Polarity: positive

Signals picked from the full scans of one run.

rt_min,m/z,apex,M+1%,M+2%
10.60,753.541,1.9e4,-,-
10.60,476.315,1.8e4,-,-
10.60,771.611,1.8e4,-,-
10.60,764.058,1.8e4,73,73
10.60,767.549,1.8e4,-,-
10.60,842.519,1.6e4,52,-
10.60,328.898,1.6e4,-,-
10.60,858.591,1.6e4,-,-
10.60,385.900,1.5e4,-,-
10.60,818.595,1.5e4,-,-
10.60,387.265,1.2e4,-,-
10.60,257.939,1.2e4,-,-
10.60,750.041,9.9e3,-,-
10.60,383.790,9.7e3,-,-
10.60,776.056,9.4e3,-,-
10.60,417.797,8.5e3,-,-
10.60,199.947,8.5e3,-,-
10.60,785.069,7.8e3,-,-
10.60,859.613,7.4e3,-,-
10.60,822.638,7.4e3,-,-
10.60,544.338,7.4e3,-,-
10.60,784.068,7.0e3,-,-
10.60,890.515,6.6e3,-,-
10.60,384.782,6.2e3,-,-
10.60,862.613,6.1e3,-,-
10.61,413.786,5.5e4,-,-
10.61,411.770,5.2e4,62,-
10.61,718.572,4.9e4,42,51
10.61,706.543,4.8e4,40,-
10.61,424.779,4.3e4,42,-
10.61,319.194,4.1e4,17,-
10.61,321.211,3.9e4,15,-
10.61,391.778,3.7e4,64,-
10.61,464.747,3.6e4,47,-
10.61,410.762,3.4e4,46,-
10.61,362.244,3.1e4,-,-
10.61,381.742,3.0e4,45,-
10.61,425.783,3.0e4,-,-
10.61,773.614,2.7e4,-,-
10.61,395.759,2.6e4,33,-
10.61,422.761,2.4e4,-,-
10.61,751.050,2.2e4,-,-
10.61,797.622,2.0e4,-,-
10.61,731.606,2.0e4,-,-
10.61,476.309,2.0e4,31,-
10.61,477.757,1.9e4,34,-
10.61,403.764,1.9e4,-,-
10.61,361.272,1.7e4,-,-
10.61,339.219,1.6e4,-,-
10.61,364.262,1.5e4,-,-
10.61,336.220,1.5e4,-,-
10.61,736.586,1.5e4,-,-
10.61,390.777,1.5e4,60,-
10.61,405.789,1.5e4,-,-
10.61,689.558,1.4e4,-,-
10.61,605.551,1.4e4,-,-
10.61,743.589,1.3e4,-,-
10.61,594.486,1.3e4,-,-
10.61,331.843,1.3e4,-,-
10.61,406.790,1.2e4,-,-
10.61,242.913,1.2e4,-,-
10.61,575.503,1.2e4,-,-
10.61,800.628,1.2e4,-,-
10.61,805.081,1.1e4,-,-
10.61,416.793,1.1e4,-,-
10.61,794.072,1.0e4,-,-
10.61,700.528,1.0e4,-,-
10.61,840.652,1.0e4,-,-
10.61,346.258,1.0e4,-,-
10.61,378.271,9.9e3,-,-
10.61,738.526,9.6e3,-,-
10.61,345.210,9.5e3,-,-
10.61,497.196,9.2e3,-,-
10.61,456.756,8.2e3,-,-
10.61,701.544,8.1e3,-,-
10.61,611.541,8.1e3,-,-
10.61,868.512,8.0e3,-,-
10.61,529.725,7.4e3,-,-
10.61,625.516,7.1e3,-,-
10.61,360.220,6.3e3,-,-
10.61,271.916,4.7e4,-,-
10.61,385.753,4.4e4,37,-
10.61,603.534,2.8e4,40,-
10.61,577.519,2.4e4,43,-
10.61,407.758,1.9e4,57,-
10.61,100.956,1.9e4,-,-
10.61,394.751,1.8e4,46,-
10.61,702.538,1.7e4,-,-
10.61,463.747,1.7e4,57,-
10.61,379.253,1.2e4,57,-
10.61,385.280,1.2e4,-,-
10.61,490.817,1.2e4,-,-
10.61,299.886,1.1e4,-,-
10.61,426.799,1.1e4,48,-
10.61,143.981,1.1e4,-,-
10.61,347.817,1.1e4,-,-
10.61,343.788,9.3e3,-,-
10.61,265.900,8.2e3,-,-
10.61,473.241,7.8e3,-,-
10.61,370.748,7.7e3,-,-
10.61,408.788,7.5e3,-,-
10.62,230.889,5.4e4,-,-
10.62,98.961,4.6e4,-,-
10.62,627.538,1.7e4,59,-
10.62,288.920,1.4e4,-,-
10.62,601.521,8.7e3,-,-
10.62,335.166,8.5e3,-,-
10.62,481.228,7.4e3,-,-
10.62,165.987,3.2e4,-,-
10.62,163.989,2.5e4,-,-
10.62,247.891,2.3e4,-,-
10.62,124.956,1.6e4,-,-
10.62,167.986,9.2e3,-,-
10.62,472.734,7.2e3,-,-
10.63,96.961,5.9e4,-,-
10.63,943.399,1.6e4,-,-
10.63,945.400,1.3e4,-,-
10.63,303.884,7.9e3,-,-
10.63,176.952,7.9e3,-,-
10.63,231.138,7.1e3,-,-
10.63,108.961,6.3e3,-,-
10.63,941.402,6.0e3,-,-
10.63,131.930,3.1e4,-,-
10.63,241.884,2.9e4,-,-
10.63,225.911,2.8e4,-,-
10.63,369.352,2.6e4,24,-
10.63,174.954,2.5e4,-,-
10.63,115.963,1.6e4,-,-
10.63,133.927,1.3e4,-,-
10.63,126.970,1.2e4,-,-
10.63,278.891,1.0e4,-,-
10.63,238.943,9.0e3,-,-
10.63,197.915,8.9e3,-,-
10.63,163.098,8.1e3,-,-
10.63,99.513,8.0e3,-,-
10.64,124.087,5.7e4,-,-
10.64,230.141,4.8e4,-,-
10.64,172.957,4.5e4,-,-
10.64,142.976,4.4e4,-,-
10.64,90.507,2.3e4,-,-
10.64,247.167,1.9e4,-,-
10.64,111.983,1.6e4,-,-
10.64,125.082,1.2e4,-,-
10.64,91.505,9.6e3,-,-
10.64,186.956,8.7e3,-,-
10.64,279.092,7.7e3,-,-
10.64,254.912,6.4e3,-,-
10.64,237.862,6.3e3,-,-
10.64,101.951,5.9e3,-,-
10.64,117.959,5.7e3,-,-
10.64,184.002,1.7e4,-,-
10.64,165.113,9.7e3,-,-
10.64,149.082,7.0e3,-,-
10.64,201.974,5.8e3,-,-
10.65,89.507,3.9e4,-,-
10.65,68.994,1.2e4,-,-
10.65,61.008,9.1e3,-,-
10.65,98.512,7.3e3,-,-
10.65,127.967,6.3e3,-,-
10.66,169.977,2.8e4,-,-
10.66,258.887,1.3e4,-,-
10.66,118.065,1.3e4,11,-
10.66,156.041,7.6e3,21,-
10.66,247.894,2.0e4,-,-
10.67,176.972,8.0e3,-,-
10.68,112.956,2.6e4,-,-
10.68,81.521,2.5e4,-,-
10.68,276.895,8.1e3,-,-
10.68,149.956,6.5e3,-,-
10.68,123.040,1.5e4,-,-
10.68,392.815,1.1e4,-,-
10.68,82.014,7.5e3,-,-
10.69,219.899,2.9e4,-,-
10.69,167.013,2.1e4,-,-
10.69,237.907,5.7e3,-,-
10.69,275.888,1.5e4,-,-
10.70,126.956,7.9e3,-,-
10.70,297.874,8.8e3,-,-
10.71,260.925,2.1e4,-,-
10.71,272.936,7.1e3,-,-
10.71,237.910,5.7e3,-,-
10.73,208.944,3.2e4,-,-
10.74,148.977,6.3e3,-,-
10.74,171.993,1.5e4,-,-
10.77,236.939,9.7e3,-,-
10.78,302.927,7.4e3,-,-
10.82,218.974,1.3e4,-,-
10.82,232.927,5.8e3,-,-
10.83,276.899,7.9e3,-,-
10.88,259.895,7.3e3,-,-
10.88,236.070,6.5e3,-,-
10.90,318.898,8.5e3,-,-
10.90,234.949,6.0e3,-,-
10.91,276.895,8.2e3,-,-
10.92,276.899,8.6e3,-,-
10.94,334.870,5.8e3,-,-
10.94,111.969,1.2e4,-,-
10.95,287.888,1.8e4,-,-
10.95,182.985,3.8e4,-,-
10.95,259.892,8.1e3,-,-
